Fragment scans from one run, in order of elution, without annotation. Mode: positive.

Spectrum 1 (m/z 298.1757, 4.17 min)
# Ion m/z	RelativeIntensity
83.084	100
99.083	8
122.094	10
123.081	12
123.967	8
124.076	17
126.089	73
127.094	13
152.069	24
166.084	92
178.086	11
180.099	36
211.122	12
212.132	9
213.136	24
226.143	8
238.057	7
241.152	9
271.137	13
272.153	14
279.745	7
285.160	70
286.165	17

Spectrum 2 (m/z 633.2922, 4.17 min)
# Ion m/z	RelativeIntensity
166.080	4
180.102	11
260.188	4
327.159	3
346.287	4
383.128	15
384.133	6
401.140	52
402.142	16
403.135	4
405.117	4
460.278	4
470.254	5
471.268	6
506.198	4
508.212	100
509.213	33
510.219	9
526.220	19
532.746	3
564.775	3
567.481	4
595.349	10
596.349	8
617.332	5
618.331	5
631.357	4
633.295	58

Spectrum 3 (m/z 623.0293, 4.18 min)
# Ion m/z	RelativeIntensity
331.952	5
344.177	3
393.973	10
413.974	5
415.973	6
455.988	16
457.979	4
468.248	5
475.992	10
477.989	22
540.004	67
541.006	11
558.018	24
593.333	4
623.030	100

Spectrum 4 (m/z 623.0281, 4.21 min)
# Ion m/z	RelativeIntensity
125.990	4
289.944	4
301.154	5
331.950	4
343.164	7
344.171	16
351.958	6
373.966	5
393.969	15
413.976	7
415.974	10
455.987	20
457.987	5
466.234	4
468.251	34
469.255	13
470.256	4
475.993	17
477.989	34
478.984	4
540.005	82
541.011	13
558.016	24
559.015	4
593.333	41
594.333	7
602.025	4
623.031	100

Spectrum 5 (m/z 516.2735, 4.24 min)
# Ion m/z	RelativeIntensity
180.102	10
203.076	6
224.061	5
256.087	4
293.183	6
358.873	5
396.323	36
516.278	100

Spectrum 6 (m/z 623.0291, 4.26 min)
# Ion m/z	RelativeIntensity
301.155	6
331.953	5
344.175	14
351.961	6
373.965	7
391.974	7
393.969	15
413.978	17
415.974	13
455.990	17
457.985	7
468.249	50
469.254	9
475.993	14
477.990	34
478.985	5
540.006	96
541.010	11
558.018	27
593.330	27
594.336	5
623.031	100

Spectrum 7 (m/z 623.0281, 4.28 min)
# Ion m/z	RelativeIntensity
180.102	5
331.954	7
351.957	7
353.950	4
393.969	17
413.974	6
415.970	12
455.987	17
457.982	6
468.250	6
475.993	20
477.990	34
478.981	5
540.006	100
541.012	7
558.015	25
593.332	6
594.336	5
623.031	95

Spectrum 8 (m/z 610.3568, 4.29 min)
# Ion m/z	RelativeIntensity
70.063	6
89.056	5
168.100	20
180.098	10
275.186	4
294.178	5
301.161	11
303.162	8
317.147	8
338.171	4
355.124	5
359.168	5
369.108	6
408.223	5
471.233	5
486.242	5
610.362	100

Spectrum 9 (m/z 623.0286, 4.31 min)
# Ion m/z	RelativeIntensity
245.937	4
331.951	6
351.957	7
353.956	5
373.966	7
393.969	12
395.966	4
411.986	4
413.976	12
415.970	10
455.986	19
457.986	7
475.995	22
477.987	41
540.004	98
541.010	13
558.019	31
623.033	100

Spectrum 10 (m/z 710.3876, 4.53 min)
# Ion m/z	RelativeIntensity
168.103	6
180.103	18
331.164	8
337.244	5
418.210	5
459.223	6
460.132	6
534.241	6
583.347	13
584.362	7
585.312	36
586.307	7
592.814	5
707.385	9
708.374	14
708.434	23
710.390	100

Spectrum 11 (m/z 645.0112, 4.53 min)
# Ion m/z	RelativeIntensity
126.089	33
206.081	22
305.182	50
331.166	42
431.270	22
482.240	29
484.242	29
485.226	28
500.235	54
501.239	31
502.262	30
518.252	74
519.254	37
521.265	28
607.312	24
610.307	28
611.291	23
625.318	44
626.301	23
627.324	33
628.343	30
643.335	100
645.018	40

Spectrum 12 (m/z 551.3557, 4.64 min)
# Ion m/z	RelativeIntensity
83.084	5
99.983	3
136.111	3
176.104	3
180.100	6
257.163	4
267.130	3
283.185	3
299.176	24
300.182	45
301.189	54
302.196	10
303.172	3
409.095	3
424.182	4
424.252	6
425.266	8
426.275	100
427.276	27
428.275	4
549.357	7
551.359	57

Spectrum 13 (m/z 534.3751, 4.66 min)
# Ion m/z	RelativeIntensity
161.096	9
161.129	10
173.133	12
228.967	6
241.195	7
256.218	9
261.064	7
281.217	10
285.270	6
299.232	23
317.246	15
427.318	20
439.171	6
456.343	35
474.357	100
475.355	21
516.377	15
517.369	8
532.267	6
534.376	21

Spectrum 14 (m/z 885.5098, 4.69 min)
# Ion m/z	RelativeIntensity
126.094	5
343.165	9
468.249	5
526.212	7
591.314	8
592.310	9
642.413	5
651.309	6
652.230	6
657.330	10
760.426	11
761.438	11
807.770	5
883.506	45
885.516	100

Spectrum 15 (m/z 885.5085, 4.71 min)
# Ion m/z	RelativeIntensity
343.162	6
468.251	19
591.313	7
592.312	3
593.326	10
594.325	6
692.831	3
760.290	3
760.426	16
761.430	5
881.494	6
882.483	5
883.495	21
885.512	100

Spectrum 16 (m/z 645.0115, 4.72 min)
# Ion m/z	RelativeIntensity
168.102	25
180.099	38
206.093	20
305.184	26
331.169	65
349.156	25
414.208	24
433.195	43
454.203	16
500.237	27
502.268	21
518.248	23
519.253	16
534.735	16
582.195	20
583.309	18
593.542	17
601.980	19
625.319	21
643.326	100
645.019	63

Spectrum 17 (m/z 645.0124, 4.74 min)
# Ion m/z	RelativeIntensity
180.101	29
182.105	6
221.139	5
275.174	13
291.165	16
303.173	10
305.181	26
323.161	4
331.164	6
332.050	5
335.141	18
403.229	5
417.232	6
435.207	5
500.220	50
501.221	9
502.222	5
518.252	9
525.316	4
527.317	5
609.336	9
610.324	9
626.303	6
627.291	5
627.330	9
642.302	8
643.317	100
645.016	14

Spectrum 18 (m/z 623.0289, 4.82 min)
# Ion m/z	RelativeIntensity
289.941	6
290.926	4
329.960	4
331.956	7
351.956	6
373.965	5
393.972	23
395.962	4
413.979	14
415.976	12
455.987	12
457.984	4
475.994	17
477.991	41
540.005	89
541.007	13
558.012	29
559.014	5
623.032	100

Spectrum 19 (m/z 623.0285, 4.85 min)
# Ion m/z	RelativeIntensity
331.953	12
349.961	4
351.957	7
353.956	4
393.971	17
413.976	9
415.971	15
452.253	5
453.254	4
455.988	15
457.984	8
475.992	16
477.989	29
478.982	4
540.006	94
541.008	9
558.017	34
623.033	100

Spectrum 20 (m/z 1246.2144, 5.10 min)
# Ion m/z	RelativeIntensity
213.115	4
1246.216	100

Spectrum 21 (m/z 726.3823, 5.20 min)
# Ion m/z	RelativeIntensity
309.123	7
390.206	6
412.366	6
416.207	6
476.210	7
541.274	8
562.537	5
564.337	6
565.284	6
583.293	8
584.298	10
599.279	5
600.293	11
601.305	22
602.313	9
666.364	10
708.370	6
726.386	100

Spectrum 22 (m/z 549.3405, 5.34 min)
# Ion m/z	RelativeIntensity
83.087	5
134.095	22
135.101	7
136.919	5
180.102	100
181.103	20
255.148	7
257.165	74
258.172	10
295.140	6
299.172	8
339.234	5
341.012	5
372.181	5
424.263	5

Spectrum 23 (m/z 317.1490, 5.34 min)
# Ion m/z	RelativeIntensity
80.048	72
180.101	100
181.107	24
204.035	44
206.044	30
212.071	22
222.043	52
224.060	29
240.050	24
242.071	36
313.107	21

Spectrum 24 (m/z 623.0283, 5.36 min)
# Ion m/z	RelativeIntensity
289.944	4
290.922	4
291.937	4
331.952	5
351.957	6
393.969	16
413.978	8
415.973	10
455.985	11
475.989	13
477.989	24
540.006	78
541.016	7
558.017	23
623.032	100

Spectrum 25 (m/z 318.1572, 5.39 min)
# Ion m/z	RelativeIntensity
80.048	7
120.079	4
121.088	4
138.088	4
168.097	3
180.101	100
181.103	16
206.047	37
222.042	2
224.057	27
225.061	6
242.069	24

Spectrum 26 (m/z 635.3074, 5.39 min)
# Ion m/z	RelativeIntensity
180.100	20
181.106	7
224.057	4
301.154	4
331.133	48
332.138	10
347.129	7
349.144	88
350.150	22
361.143	13
365.138	4
367.154	100
368.161	18
369.160	9
371.145	4
379.154	4
385.141	18
386.146	5
401.131	4
403.152	15
456.217	49
457.224	10
466.244	4
467.233	4
510.226	60
511.227	21
512.226	8
635.308	33

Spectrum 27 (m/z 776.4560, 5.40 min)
# Ion m/z	RelativeIntensity
180.101	100
181.103	11
182.111	4
305.189	16
359.196	11
360.199	5
482.264	4
484.280	96
485.226	4
485.282	24
486.288	7
657.288	4

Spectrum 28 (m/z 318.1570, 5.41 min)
# Ion m/z	RelativeIntensity
80.048	5
136.112	2
138.091	5
180.101	100
181.105	9
206.049	43
207.053	2
222.041	3
224.058	28
225.067	4
242.070	27
243.073	3

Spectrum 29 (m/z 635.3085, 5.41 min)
# Ion m/z	RelativeIntensity
180.101	22
224.061	5
331.131	50
332.139	5
341.152	3
343.132	6
347.131	3
349.143	71
350.147	12
362.148	3
365.150	3
367.153	100
368.159	21
369.155	4
379.154	4
385.145	10
403.149	5
404.163	3
456.217	44
457.218	11
458.231	3
466.239	5
510.229	56
511.231	23
512.230	3
529.251	3
591.327	4
635.312	47

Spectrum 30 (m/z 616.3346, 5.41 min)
# Ion m/z	RelativeIntensity
148.070	2
180.101	34
181.103	6
202.083	19
203.086	2
305.184	9
315.167	100
316.170	11
327.167	47
328.171	7
367.153	2
510.229	8
511.234	3

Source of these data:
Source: Homo sapiens
MS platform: maXis
Preparation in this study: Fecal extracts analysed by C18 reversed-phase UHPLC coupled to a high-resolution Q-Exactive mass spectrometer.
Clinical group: ulcerative colitis
Material: feces
Data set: IBD Severity Part 2 Human Samples
